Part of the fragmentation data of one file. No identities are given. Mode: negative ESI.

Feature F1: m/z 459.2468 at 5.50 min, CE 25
413.2405:100 414.2435:16

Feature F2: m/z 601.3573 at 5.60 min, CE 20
178.2325:2 186.9295:1 601.3561:100

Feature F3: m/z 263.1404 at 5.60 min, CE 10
115.0875:2 147.0448:1 172.9405:5 172.9766:1 190.9869:1 216.9303:1 218.8683:1 263.1399:100

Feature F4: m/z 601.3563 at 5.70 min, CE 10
601.3552:100

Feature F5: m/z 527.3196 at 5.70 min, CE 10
527.3186:100

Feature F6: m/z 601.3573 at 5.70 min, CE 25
297.1454:2 601.3561:100

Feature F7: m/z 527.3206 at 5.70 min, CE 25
187.1086:1 297.1455:2 357.2141:1 527.3196:100

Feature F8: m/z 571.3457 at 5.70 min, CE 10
571.3446:100

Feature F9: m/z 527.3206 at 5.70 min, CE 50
81.0352:9 83.0509:84 85.0414:7 126.0566:6 143.1196:20 151.0881:8 168.1148:7 169.0987:22 170.0827:6 186.1255:5 187.1093:100 188.1128:5 213.0885:13 229.1674:27 255.1469:5 297.1460:17 313.2243:4 339.2039:7 357.2146:31 358.2182:4 527.3192:9

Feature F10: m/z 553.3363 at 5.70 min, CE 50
81.0352:13 83.0509:83 100.0770:5 126.0563:5 143.1195:28 151.0885:13 168.1142:5 169.0986:15 170.0826:4 187.1094:100 188.1123:5 194.1305:9 211.1565:6 212.1410:11 213.0885:8 230.1509:8 297.1460:10 364.2352:8 365.2188:7 382.2464:25 383.2493:4 553.3360:9

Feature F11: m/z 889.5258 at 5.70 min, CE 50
81.0359:14 83.0515:100 100.0781:9 126.0571:5 143.1202:13 144.0673:4 151.0886:4 169.0993:13 170.0831:6 187.1100:61 212.1415:6 213.0890:9 226.1567:4 230.1518:8 256.1673:5 268.1676:18 286.1782:28 297.1466:20 304.1887:47 400.2566:4 414.2246:7 456.2838:7 474.2938:23 591.3715:7

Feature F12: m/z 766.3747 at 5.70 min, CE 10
766.3729:100

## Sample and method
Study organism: Homo sapiens
Study: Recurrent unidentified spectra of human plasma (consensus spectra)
